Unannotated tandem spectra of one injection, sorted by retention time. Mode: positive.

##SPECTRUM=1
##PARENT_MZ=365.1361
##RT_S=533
Product m/z	relative abundance (%)
83.089	5.0
209.069	5.0
227.117	13.2
236.124	18.2
254.162	14.1
310.207	16.5
320.185	12.4
321.162	10.7
326.188	21.5
363.248	15.7
365.132	100.0

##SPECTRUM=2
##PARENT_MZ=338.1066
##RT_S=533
Product m/z	relative abundance (%)
129.088	36.1
181.094	22.9
193.210	25.3
236.149	22.9
253.204	34.9
292.172	37.4
319.184	25.3
334.320	13.3
336.185	27.7
338.109	100.0

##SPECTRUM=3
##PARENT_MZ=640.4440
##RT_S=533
Product m/z	relative abundance (%)
115.111	14.8
116.114	16.0
116.129	14.3
127.087	13.9
154.100	13.5
173.155	29.5
191.159	14.3
214.156	16.0
218.188	14.8
272.208	15.6
389.251	17.7
411.358	14.8
562.401	21.9
640.443	100.0

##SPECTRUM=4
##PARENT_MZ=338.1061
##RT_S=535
Product m/z	relative abundance (%)
97.103	88.0
121.098	76.0
227.090	64.0
237.221	100.0
265.104	80.0
319.195	56.0
336.180	80.0
336.235	56.0

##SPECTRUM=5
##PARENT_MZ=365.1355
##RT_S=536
Product m/z	relative abundance (%)
144.097	19.9
226.209	16.4
253.110	10.5
365.132	100.0

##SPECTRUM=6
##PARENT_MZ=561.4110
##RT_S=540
Product m/z	relative abundance (%)
117.092	23.6
123.118	29.1
175.131	25.2
203.108	18.1
238.855	19.7
275.089	21.3
275.128	22.8
290.000	18.1
309.159	18.9
310.263	17.3
365.290	20.5
373.231	19.7
559.386	42.5
561.410	100.0

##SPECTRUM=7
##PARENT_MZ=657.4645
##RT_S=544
Product m/z	relative abundance (%)
115.112	76.4
159.114	22.9
173.131	29.2
173.155	52.1
189.160	25.0
231.195	47.2
243.175	24.3
399.212	28.5
401.180	26.4
401.234	81.9
412.367	39.6
654.932	43.8
655.493	27.1
657.466	100.0

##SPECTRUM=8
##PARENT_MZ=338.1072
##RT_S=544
Product m/z	relative abundance (%)
131.033	100.0
232.033	64.5
319.185	100.0
319.284	45.2
320.192	48.4

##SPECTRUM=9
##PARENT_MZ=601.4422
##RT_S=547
Product m/z	relative abundance (%)
124.074	7.6
271.212	6.6
291.185	10.3
307.188	6.4
317.174	14.7
318.179	10.0
329.350	7.8
378.338	8.6
411.362	100.0
412.366	35.4
413.366	10.8
414.360	6.8
420.904	6.6
601.450	22.0

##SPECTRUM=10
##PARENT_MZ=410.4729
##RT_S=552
Product m/z	relative abundance (%)
101.060	20.3
115.114	20.3
201.161	27.7
209.092	18.2
209.158	18.9
224.018	10.8
231.193	16.9
245.063	21.6
273.045	18.9
390.966	12.8
395.369	11.5
408.238	12.8
408.415	14.2
410.468	100.0

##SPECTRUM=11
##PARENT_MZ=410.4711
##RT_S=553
Product m/z	relative abundance (%)
176.863	45.6
182.057	33.3
190.903	29.8
191.087	56.2
223.134	43.8
241.144	42.1
242.271	59.7
307.048	31.6
395.273	45.6
410.466	100.0

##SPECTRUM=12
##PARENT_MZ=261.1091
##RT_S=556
Product m/z	relative abundance (%)
90.978	21.3
176.080	13.9
220.086	13.1
220.146	21.3
225.147	13.9
261.110	100.0

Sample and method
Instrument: maXis
Sample: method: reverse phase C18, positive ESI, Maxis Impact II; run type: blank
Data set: Lululemon clothes study
